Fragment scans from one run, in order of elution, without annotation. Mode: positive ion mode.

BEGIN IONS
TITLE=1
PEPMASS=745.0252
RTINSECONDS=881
666.398 2
665.374 18
664.374 72
663.361 100
661.397 2
608.318 5
607.203 13
360.022 3
END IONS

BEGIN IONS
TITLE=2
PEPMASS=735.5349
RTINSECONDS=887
733.579 22
717.241 10
698.673 3
687.334 7
679.424 4
676.492 12
664.364 8
655.379 24
654.341 100
653.578 22
653.304 23
653.025 21
651.115 6
646.520 6
615.209 8
594.178 11
593.452 11
588.272 10
560.272 18
551.302 5
493.833 5
488.459 19
481.365 16
455.237 3
441.053 12
419.053 5
209.991 19
END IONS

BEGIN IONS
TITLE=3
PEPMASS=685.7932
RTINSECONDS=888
670.272 36
669.460 23
667.588 31
667.240 29
661.397 56
641.280 10
640.366 100
639.147 16
628.115 27
611.428 17
604.990 15
601.018 35
599.210 44
587.335 30
570.145 7
559.050 21
533.489 9
527.366 12
516.146 15
513.270 54
495.244 15
489.489 7
471.147 26
431.022 19
428.897 21
389.053 28
341.181 31
340.745 75
319.991 54
299.048 5
288.990 12
286.866 32
268.116 27
235.772 22
196.834 20
195.803 19
END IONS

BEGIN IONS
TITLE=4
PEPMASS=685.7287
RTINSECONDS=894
669.330 4
668.268 45
649.207 5
641.396 16
640.386 100
640.197 58
614.334 19
607.178 29
605.242 14
605.090 36
603.284 49
579.585 59
571.491 14
531.271 7
527.990 37
516.147 22
513.094 30
503.209 32
459.115 9
439.012 3
428.994 32
426.987 12
416.135 2
409.272 14
406.111 6
386.931 18
378.178 27
371.035 16
329.022 24
301.135 3
195.959 28
END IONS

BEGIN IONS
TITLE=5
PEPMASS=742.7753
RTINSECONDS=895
724.898 9
724.115 3
723.303 3
684.585 2
681.647 5
664.342 16
663.388 100
662.148 5
656.866 3
647.023 3
632.272 7
629.459 3
609.114 2
608.293 9
607.148 5
588.398 3
587.272 7
END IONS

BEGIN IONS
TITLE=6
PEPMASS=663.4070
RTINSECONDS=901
661.411 35
647.255 6
647.022 13
646.338 7
636.459 9
608.314 41
607.218 90
606.773 11
605.148 11
561.366 10
554.210 10
553.240 14
552.616 20
551.554 16
551.168 100
550.190 51
549.116 30
545.273 13
544.241 6
543.494 16
543.209 10
542.209 12
522.397 14
496.337 7
495.958 6
495.275 28
495.073 7
479.052 6
443.086 17
426.772 10
350.929 14
339.022 7
335.991 14
328.990 13
277.028 38
252.864 5
END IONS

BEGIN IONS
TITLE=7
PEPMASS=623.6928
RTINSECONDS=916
606.583 20
593.116 51
587.428 57
579.084 37
548.145 22
541.899 34
540.990 25
519.346 76
509.303 47
474.772 85
463.397 47
438.147 100
418.803 39
413.126 51
395.705 15
395.211 14
394.891 16
385.106 4
375.051 29
368.082 16
367.084 43
311.244 55
302.897 53
299.020 25
256.954 11
226.803 62
222.209 62
213.053 51
END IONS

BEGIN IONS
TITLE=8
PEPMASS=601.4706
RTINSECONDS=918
599.518 9
584.303 68
583.405 100
582.772 27
570.334 27
558.709 21
545.115 28
534.428 58
487.334 66
473.208 13
471.236 6
431.052 19
415.000 57
404.896 49
397.062 7
396.887 34
384.959 36
374.986 10
371.960 47
371.022 73
349.986 7
349.271 23
319.145 17
312.959 33
304.025 74
289.084 23
269.084 19
212.959 44
212.111 6
209.834 49
209.084 29
END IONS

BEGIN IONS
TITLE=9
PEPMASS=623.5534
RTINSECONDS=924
621.457 16
607.428 21
605.553 43
604.240 23
597.397 78
589.583 16
585.272 43
577.273 17
565.241 57
553.052 39
542.178 31
541.087 12
540.145 14
498.118 72
490.868 44
486.333 13
483.268 8
476.991 17
408.052 10
397.210 21
388.897 57
382.927 13
372.022 12
351.053 56
349.271 22
315.053 100
296.207 16
226.927 17
END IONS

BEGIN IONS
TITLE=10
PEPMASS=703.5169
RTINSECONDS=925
701.626 54
701.483 100
684.459 13
671.491 40
670.240 24
658.428 15
645.460 40
641.872 68
635.271 11
629.396 14
621.470 16
571.397 45
569.365 48
564.207 10
536.839 24
521.022 22
451.054 22
433.052 13
405.209 62
247.020 7
END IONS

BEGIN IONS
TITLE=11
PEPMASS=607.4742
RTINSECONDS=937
605.744 2
605.244 33
604.913 14
588.447 5
551.335 9
535.244 24
533.427 3
525.693 9
464.334 4
444.928 8
356.928 4
343.058 13
325.022 3
297.041 5
296.842 7
288.146 3
283.084 5
281.084 2
277.865 3
270.928 3
253.928 7
252.994 100
211.031 16
END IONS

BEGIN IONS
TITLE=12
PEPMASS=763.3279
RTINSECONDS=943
758.253 2
684.445 2
684.011 3
683.365 31
682.999 6
682.351 100
681.904 12
681.430 11
681.311 51
680.867 6
664.075 4
612.275 5
562.103 3
561.051 2
547.020 2
487.057 2
480.023 2
END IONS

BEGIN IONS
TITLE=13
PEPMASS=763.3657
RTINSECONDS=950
719.397 15
716.553 15
708.268 2
704.423 2
684.301 8
683.366 41
682.804 10
682.358 37
682.249 100
681.956 45
681.563 15
681.373 10
659.584 25
562.264 48
560.116 17
527.803 13
482.147 7
454.929 10
323.083 5
304.021 7
END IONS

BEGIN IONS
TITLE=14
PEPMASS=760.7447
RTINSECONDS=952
726.370 7
692.115 5
688.243 5
683.361 5
682.387 26
681.362 100
680.970 23
680.304 6
645.365 5
639.303 4
631.399 7
623.457 3
580.553 8
561.338 6
561.080 8
398.054 19
336.178 4
315.053 4
END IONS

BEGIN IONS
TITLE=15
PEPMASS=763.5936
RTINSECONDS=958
755.834 33
720.459 95
719.466 30
719.176 19
717.488 82
705.428 35
683.365 38
682.419 23
681.370 77
661.392 11
623.396 25
533.178 12
314.991 42
266.053 100
END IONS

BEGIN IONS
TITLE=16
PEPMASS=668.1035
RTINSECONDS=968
589.416 3
588.266 15
587.328 89
586.847 4
586.322 100
530.228 2
END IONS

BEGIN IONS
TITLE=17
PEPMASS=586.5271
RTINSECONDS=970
567.404 2
532.197 6
531.174 40
530.242 100
476.153 7
475.133 22
474.129 70
419.022 4
320.022 2
END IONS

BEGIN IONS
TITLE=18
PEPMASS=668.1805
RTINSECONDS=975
649.466 3
620.459 3
611.147 8
589.471 13
588.176 7
587.315 100
586.394 24
544.396 4
418.939 7
392.303 7
375.022 5
358.928 2
239.959 7
198.959 6
END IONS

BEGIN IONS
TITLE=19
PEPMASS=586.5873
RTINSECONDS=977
569.303 17
568.210 15
550.147 30
543.147 7
541.082 5
540.085 5
530.810 23
530.539 17
530.162 100
527.333 6
511.053 14
504.835 19
475.273 20
474.074 47
456.991 15
439.115 8
419.083 6
359.053 10
317.959 15
281.084 11
261.866 17
257.022 13
225.053 17
167.022 13
END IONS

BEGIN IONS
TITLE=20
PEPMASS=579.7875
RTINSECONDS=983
541.145 12
535.116 39
533.083 19
509.053 34
508.239 18
498.023 100
496.159 36
476.302 22
468.990 8
467.049 8
465.179 20
376.987 5
351.178 33
330.896 17
322.178 30
313.053 30
304.989 23
271.928 29
265.022 31
227.053 13
223.022 42
170.991 37
END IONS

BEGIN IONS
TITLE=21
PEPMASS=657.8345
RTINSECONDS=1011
641.279 8
640.116 29
613.241 14
598.053 9
576.582 5
576.148 7
575.087 9
574.121 8
569.240 7
551.232 4
527.990 14
527.210 19
515.148 17
503.084 5
488.990 10
487.216 10
468.147 8
462.209 38
460.771 6
447.085 5
424.961 10
414.978 10
408.741 9
377.054 7
375.001 32
339.115 17
321.052 6
320.216 6
319.968 7
319.058 100
310.991 9
305.052 5
302.896 6
295.115 10
280.991 4
260.741 24
END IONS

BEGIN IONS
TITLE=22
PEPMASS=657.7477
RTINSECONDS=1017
650.485 21
645.115 6
642.492 8
640.241 34
639.294 17
638.988 10
638.481 31
617.429 15
612.295 16
611.285 9
606.242 15
600.209 6
599.340 13
595.866 15
574.808 8
573.679 7
573.121 18
557.844 18
545.522 8
541.903 5
537.216 8
536.868 7
513.053 10
459.115 7
457.272 6
426.366 8
379.085 16
376.020 10
375.050 47
360.053 16
340.710 5
321.132 8
319.108 100
303.209 12
222.866 6
214.991 16
END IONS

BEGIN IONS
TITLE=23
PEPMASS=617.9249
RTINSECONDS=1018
611.653 24
600.209 58
599.298 72
575.272 48
573.154 34
571.835 48
537.228 57
537.042 100
536.710 30
536.118 45
535.684 31
534.453 34
534.194 79
529.302 12
527.302 22
519.178 13
505.114 12
499.334 47
478.961 17
477.274 31
448.240 21
447.240 20
439.179 30
437.456 23
410.960 42
370.771 18
360.866 32
356.896 13
340.959 38
339.136 90
320.929 42
280.116 24
278.992 36
258.740 20
251.116 17
243.116 11
END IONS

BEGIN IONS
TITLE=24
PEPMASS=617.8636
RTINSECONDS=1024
599.304 29
598.177 9
576.371 29
573.351 74
537.149 100
536.061 7
535.617 28
535.209 21
533.067 4
513.273 55
479.147 12
477.053 11
445.960 11
436.959 13
401.053 7
362.178 14
361.097 17
339.216 6
339.017 5
298.336 53
291.053 23
243.116 35
185.020 8
183.147 17
END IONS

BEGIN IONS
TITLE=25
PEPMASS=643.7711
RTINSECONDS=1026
625.309 61
615.429 11
604.208 9
603.772 44
601.978 13
601.056 25
582.899 32
581.865 18
569.208 15
563.241 27
562.882 11
562.615 29
560.971 16
560.774 49
560.536 6
560.213 36
560.070 43
546.999 66
543.331 10
530.178 23
505.209 44
467.240 14
435.022 24
369.116 41
362.174 6
360.914 100
339.024 52
334.897 24
330.927 11
329.147 20
306.094 8
END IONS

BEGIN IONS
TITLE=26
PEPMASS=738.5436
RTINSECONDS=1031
720.053 10
719.429 13
701.399 7
695.466 13
676.376 20
657.272 8
656.646 9
655.066 23
645.428 15
597.428 6
580.272 10
577.443 17
576.411 99
575.866 14
561.469 36
560.465 60
559.752 7
559.419 37
558.509 100
558.306 84
546.358 7
541.522 15
473.928 7
470.803 9
456.208 11
396.339 11
395.994 29
371.336 12
320.303 16
301.115 6
300.079 54
295.146 9
294.022 8
277.024 7
276.100 72
259.082 70
END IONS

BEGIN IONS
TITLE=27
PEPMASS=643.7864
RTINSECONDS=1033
624.460 52
598.125 3
581.147 52
567.231 8
562.274 64
561.182 49
508.053 41
505.959 31
505.209 53
485.802 33
477.022 100
472.729 9
447.115 29
370.932 68
308.926 37
306.111 18
283.011 5
254.304 62
178.897 46
END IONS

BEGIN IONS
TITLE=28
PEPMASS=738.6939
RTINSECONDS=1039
736.958 7
736.459 6
721.334 8
710.246 7
695.334 13
692.648 8
691.459 6
675.272 6
671.053 6
657.241 11
655.242 11
610.585 8
600.118 7
599.256 10
597.270 7
577.366 9
576.428 59
575.459 5
561.490 8
560.446 30
559.415 54
558.489 54
558.258 100
548.460 13
487.740 9
456.115 7
396.006 13
377.022 6
310.023 10
294.116 9
281.990 6
278.115 7
277.276 6
276.080 56
259.207 12
259.051 10
END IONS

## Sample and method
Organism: Fungi
Instrument: amaZon X
Study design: Crude extracts of many fungal strains isolated from plant root endosphere were profiled by UPLC-ESI-MS/MS for chemotaxonomy. Each run is a different strain in pure culture.
Preparation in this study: Crude extracts of fungal strains in pure culture analysed by UPLC-ESI-MS/MS on an amaZon X ion trap.
Material: crude extract of pure fungal culture
Method: UPLC-ESI-MS/MS, amaZon X
Setting: root endosphere isolate
Data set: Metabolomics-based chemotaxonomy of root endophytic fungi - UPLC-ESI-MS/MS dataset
